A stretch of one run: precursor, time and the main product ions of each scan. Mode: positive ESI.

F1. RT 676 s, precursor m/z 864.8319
ions = [
    (563.5361,19),
    (565.5521,67),
    (577.5168,15),
    (579.5303,4),
    (591.5656,100),
    (593.5829,4),
    (605.5405,3),
    (619.5952,3),
    (847.8084,16),
    (864.8264,79)
]

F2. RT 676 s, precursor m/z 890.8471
ions = [
    (369.3481,2),
    (563.5390,4),
    (575.4991,7),
    (577.5231,3),
    (589.5528,15),
    (591.5679,100),
    (593.5822,30),
    (603.5302,13),
    (605.5470,6),
    (617.5836,42),
    (619.5970,6),
    (645.6169,4),
    (873.8232,16),
    (890.8404,97)
]

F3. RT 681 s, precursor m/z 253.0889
ions = [
    (59.0635,40),
    (88.9375,2),
    (114.9530,2),
    (116.9686,67),
    (134.9787,6),
    (152.9891,2),
    (195.0363,100),
    (253.0890,13)
]

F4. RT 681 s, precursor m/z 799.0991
ions = [
    (217.0177,57),
    (393.0343,4),
    (411.0443,100),
    (587.0583,2),
    (605.0722,36),
    (799.1059,21)
]

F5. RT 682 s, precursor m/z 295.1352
ions = [
    (116.9688,52),
    (134.9791,6),
    (152.9893,2),
    (195.0363,94),
    (237.0834,100),
    (295.1357,4)
]

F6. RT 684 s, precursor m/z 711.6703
ions = [
    (59.0636,42),
    (195.0406,2),
    (369.3361,2),
    (369.3597,2),
    (370.3720,1),
    (564.5186,2),
    (711.6709,100)
]

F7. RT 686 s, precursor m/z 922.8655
ions = [
    (523.4666,6),
    (537.4820,7),
    (551.5009,3),
    (565.5200,2),
    (579.5288,2),
    (607.5658,4),
    (621.5791,10),
    (635.5836,3),
    (649.6094,25),
    (663.6259,14),
    (677.6377,8),
    (778.6296,1),
    (905.6718,1),
    (922.8716,100)
]

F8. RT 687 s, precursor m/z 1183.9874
ions = [
    (429.3696,82),
    (430.3737,2),
    (445.3655,25),
    (503.4135,2),
    (1132.8252,3),
    (1183.9855,100)
]

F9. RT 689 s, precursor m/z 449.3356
ions = [
    (59.0635,100),
    (116.9674,5),
    (195.0356,16),
    (196.0400,8),
    (197.0453,5),
    (217.0200,5),
    (239.0106,5),
    (253.0879,6),
    (254.9698,3),
    (255.0947,4),
    (387.0737,4),
    (388.9342,3),
    (388.9467,3),
    (449.3324,93)
]

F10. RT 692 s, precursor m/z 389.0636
ions = [
    (116.9688,29),
    (134.9785,4),
    (195.0362,100),
    (371.0519,21),
    (389.0637,8)
]

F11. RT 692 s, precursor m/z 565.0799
ions = [
    (195.0359,24),
    (268.9532,3),
    (310.9940,5),
    (329.0087,11),
    (353.0426,3),
    (371.0530,100),
    (565.0732,9)
]

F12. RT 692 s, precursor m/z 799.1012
ions = [
    (217.0173,50),
    (393.0327,3),
    (411.0452,100),
    (587.0618,4),
    (605.0703,38),
    (799.0984,21)
]

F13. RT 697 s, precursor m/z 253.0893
ions = [
    (59.0637,45),
    (88.9383,2),
    (114.9536,3),
    (116.9690,71),
    (134.9791,6),
    (152.9906,3),
    (195.0366,100),
    (253.0891,12)
]

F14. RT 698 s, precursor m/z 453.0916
ions = [
    (217.0188,33),
    (259.0633,100),
    (453.0918,35)
]

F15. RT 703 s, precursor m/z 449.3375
ions = [
    (59.0634,85),
    (116.9685,3),
    (195.0360,15),
    (196.0386,5),
    (197.0411,4),
    (217.0175,2),
    (239.0003,2),
    (254.0897,2),
    (255.0929,3),
    (255.1921,3),
    (373.0579,2),
    (387.0904,2),
    (391.0694,3),
    (449.3358,100)
]

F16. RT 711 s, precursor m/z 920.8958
ions = [
    (369.3497,5),
    (549.4854,3),
    (577.5154,16),
    (605.5420,2),
    (619.5991,10),
    (621.6132,64),
    (623.5678,3),
    (647.6285,100),
    (649.6375,8),
    (675.6507,3),
    (780.5457,2),
    (835.6591,7),
    (903.8640,14),
    (920.8864,95)
]

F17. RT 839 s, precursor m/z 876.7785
ions = [
    (575.5001,4),
    (576.4935,3),
    (577.5146,100),
    (578.5157,4),
    (579.5267,5),
    (602.5169,2),
    (603.5309,61),
    (605.5501,3),
    (859.7737,8)
]

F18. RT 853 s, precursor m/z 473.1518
ions = [
    (116.9689,15),
    (134.9776,3),
    (152.9895,2),
    (195.0360,86),
    (237.0830,100),
    (279.0928,10),
    (368.9255,2),
    (390.9748,5),
    (412.9628,3),
    (413.0324,3),
    (473.1579,21)
]

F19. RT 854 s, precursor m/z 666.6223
ions = [
    (161.1322,3),
    (311.2958,2),
    (369.3511,100),
    (631.5507,3),
    (649.5557,3),
    (666.6150,23)
]

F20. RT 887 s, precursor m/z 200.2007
ions = [
    (54.9884,5),
    (56.9672,2),
    (71.9535,4),
    (98.9764,100),
    (114.0920,5),
    (116.9869,3),
    (140.0015,14),
    (158.9956,8),
    (159.0329,6),
    (200.2008,56)
]

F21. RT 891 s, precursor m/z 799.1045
ions = [
    (217.0177,61),
    (393.0369,3),
    (411.0456,100),
    (587.0569,5),
    (605.0723,31),
    (799.0988,18)
]

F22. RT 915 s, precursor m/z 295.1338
ions = [
    (116.9687,53),
    (134.9788,6),
    (152.9888,2),
    (195.0362,96),
    (237.0831,100),
    (295.1359,4)
]

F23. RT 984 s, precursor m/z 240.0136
ions = [
    (82.0292,6),
    (116.9693,14),
    (149.0225,19),
    (158.0147,6),
    (162.0080,7),
    (164.0794,11),
    (177.0525,9),
    (179.9918,6),
    (180.9794,100),
    (195.0355,11),
    (195.1236,6),
    (198.0473,7),
    (223.0949,6),
    (240.0100,29)
]

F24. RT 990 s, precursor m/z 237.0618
ions = [
    (88.9380,6),
    (114.9529,5),
    (116.9688,100),
    (134.9791,8),
    (152.9894,3),
    (195.0365,74)
]

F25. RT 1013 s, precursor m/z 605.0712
ions = [
    (217.0174,100),
    (411.0454,85),
    (587.0491,2),
    (605.0720,15)
]

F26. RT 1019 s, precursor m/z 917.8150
ions = [
    (59.0633,6),
    (822.4554,1),
    (832.5840,3),
    (835.6736,1),
    (852.5026,1),
    (857.5106,2),
    (882.5384,1),
    (882.5658,1),
    (917.8213,100)
]

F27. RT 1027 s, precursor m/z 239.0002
ions = [
    (59.0516,5),
    (77.0405,5),
    (80.9490,8),
    (105.0352,26),
    (116.9688,60),
    (117.9716,16),
    (134.9776,5),
    (160.9881,4),
    (163.0758,47),
    (180.9793,12),
    (195.0375,5),
    (196.0408,18),
    (197.0415,50),
    (239.0005,100)
]

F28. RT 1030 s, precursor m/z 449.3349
ions = [
    (59.0632,93),
    (195.0356,11),
    (196.0411,5),
    (197.0372,4),
    (232.9801,3),
    (238.9980,3),
    (253.0936,2),
    (272.9727,3),
    (344.9492,2),
    (387.0873,2),
    (388.9474,4),
    (389.0040,2),
    (405.0228,4),
    (449.3365,100)
]

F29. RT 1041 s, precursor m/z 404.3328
ions = [
    (59.0631,29),
    (240.0048,6),
    (258.9642,7),
    (281.0512,6),
    (299.9337,4),
    (341.2996,5),
    (343.9797,6),
    (343.9941,4),
    (344.0977,3),
    (363.0739,5),
    (369.2998,100),
    (386.3534,6),
    (387.3246,15),
    (404.3305,49)
]

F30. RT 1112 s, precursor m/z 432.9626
ions = [
    (98.9760,3),
    (195.0332,5),
    (214.9518,4),
    (256.9639,100),
    (274.9740,9),
    (310.8887,5),
    (312.9938,4),
    (330.8778,8),
    (350.9567,4),
    (372.9333,12),
    (372.9487,5),
    (374.9291,6),
    (414.9517,98),
    (432.9599,17)
]

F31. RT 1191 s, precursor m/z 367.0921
ions = [
    (59.0632,84),
    (306.9995,2),
    (309.0406,100),
    (340.0808,9),
    (367.0928,78)
]

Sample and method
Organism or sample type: Homo sapiens
Sample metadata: method: positive mode QTOF; clinical group: bipolar disorder (type I); material: fasted plasma
Project: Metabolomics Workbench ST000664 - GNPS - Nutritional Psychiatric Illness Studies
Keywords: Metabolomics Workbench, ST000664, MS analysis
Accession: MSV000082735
